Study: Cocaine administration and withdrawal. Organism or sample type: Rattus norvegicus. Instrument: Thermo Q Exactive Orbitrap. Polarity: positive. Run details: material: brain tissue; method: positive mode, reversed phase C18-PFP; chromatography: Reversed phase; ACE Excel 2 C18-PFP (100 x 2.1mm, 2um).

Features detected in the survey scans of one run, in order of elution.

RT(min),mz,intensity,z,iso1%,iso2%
4.50,809.2,1.1e5,-,-,-
4.50,884.2,8.9e4,1,68,-
4.50,811.1,8.7e4,-,-,-
4.50,883.4,7.8e4,-,-,-
4.50,819.0,6.4e4,-,-,-
4.50,887.6,6.3e4,-,-,-
4.50,816.9,5.4e4,1,68,-
4.50,839.3,4.9e4,-,-,-
4.50,805.4,4.3e4,-,-,-
4.50,869.8,4.2e4,-,-,-
4.50,816.2,4.2e4,-,-,-
4.50,897.3,3.8e4,-,-,-
4.50,516.1,3.5e4,-,-,-
4.50,820.7,3.3e4,1,59,-
4.50,927.5,3.0e4,-,-,-
4.50,980.6,3.0e4,-,-,-
4.51,247.1,1.1e5,-,-,-
4.51,815.6,1.1e5,-,-,-
4.51,465.3,1.0e5,-,-,-
4.51,464.6,7.8e4,-,-,-
4.51,529.0,6.0e4,1,51,-
4.51,845.3,5.6e4,-,-,-
4.51,699.2,5.4e4,1,43,-
4.51,520.4,4.0e4,-,-,-
4.51,511.9,3.9e4,-,-,-
4.51,806.0,3.9e4,-,-,-
4.51,994.0,3.0e4,-,-,-
4.51,931.8,3.0e4,-,-,-
4.51,450.4,4.3e4,-,-,-
4.51,525.2,3.3e4,-,-,-
4.52,540.0,7.2e4,-,-,-
4.52,255.3,6.0e4,-,-,-
4.52,875.1,4.0e4,-,-,-
4.52,527.1,4.0e4,-,-,-
4.52,536.0,3.6e4,1,54,-
4.52,862.1,3.6e4,1,72,-
4.52,448.6,3.2e4,-,-,-
4.53,210.2,1.3e5,-,-,-
4.53,208.1,8.9e4,-,-,-
4.53,231.2,7.6e4,-,-,-
4.53,823.4,6.0e4,1,46,-
4.53,542.4,3.9e4,-,-,-
4.53,433.9,3.9e4,-,-,-
4.53,772.0,3.8e4,-,-,-
4.53,552.5,3.7e4,-,-,-
4.53,268.1,3.6e4,-,-,-
4.53,211.2,3.6e4,-,-,-
4.53,915.2,3.5e4,1,91,-
4.53,317.2,3.5e4,-,-,-
4.53,912.8,3.1e4,-,-,-
4.53,208.5,1.3e5,-,-,-
4.53,198.2,7.4e4,-,-,-
4.53,533.8,3.4e4,-,-,-
4.53,538.0,3.2e4,1,39,-
4.54,322.3,6.9e4,-,-,-
4.54,200.2,6.3e4,-,-,-
4.54,918.7,4.8e4,-,-,-
4.54,984.0,4.5e4,1,93,-
4.54,563.4,3.3e4,-,-,-
4.54,996.6,3.1e4,-,-,-
4.54,871.4,3.0e4,-,-,-
4.54,927.9,3.0e4,-,-,-
4.54,981.3,3.0e4,-,-,-
4.55,926.3,7.8e4,-,-,-
4.55,868.6,4.9e4,-,-,-
4.55,549.1,3.8e4,-,-,-
4.55,921.8,3.3e4,-,-,-
4.55,992.7,7.8e4,-,-,-
4.55,573.2,7.2e4,1,41,-
4.55,924.8,6.3e4,-,-,-
4.55,861.1,5.0e4,-,-,-
4.55,562.7,3.7e4,-,-,-
4.55,555.6,3.0e4,-,-,-
4.56,978.1,9.2e4,-,-,-
4.56,314.2,4.0e4,-,-,-
4.56,579.9,3.7e4,1,50,-
4.57,330.9,6.2e4,1,28,-
4.57,584.1,6.1e4,1,57,-
4.57,947.1,5.6e4,-,-,-
4.57,261.2,4.1e4,-,-,-
4.57,945.0,3.5e4,-,-,-
4.58,192.2,8.9e4,-,-,-
4.58,895.1,6.5e4,1,56,-
4.58,911.3,5.6e4,-,-,-
4.58,897.3,5.3e4,-,-,-
4.58,929.9,5.1e4,1,58,-
4.58,590.8,4.7e4,-,-,-
4.58,239.1,4.4e4,-,-,-
4.58,772.3,4.1e4,-,-,-
4.58,834.5,3.6e4,-,-,-
4.58,902.8,3.4e4,-,-,-
4.58,835.2,3.1e4,-,-,-
4.58,889.5,1.4e5,-,-,-
4.58,827.3,8.4e4,-,-,-
4.58,904.8,8.1e4,-,-,-
4.58,907.6,6.7e4,1,46,-
4.58,94.3,3.1e4,-,-,-
4.59,194.7,4.3e4,-,-,-
4.59,606.3,3.7e4,-,-,-
4.59,950.8,3.4e4,-,-,-
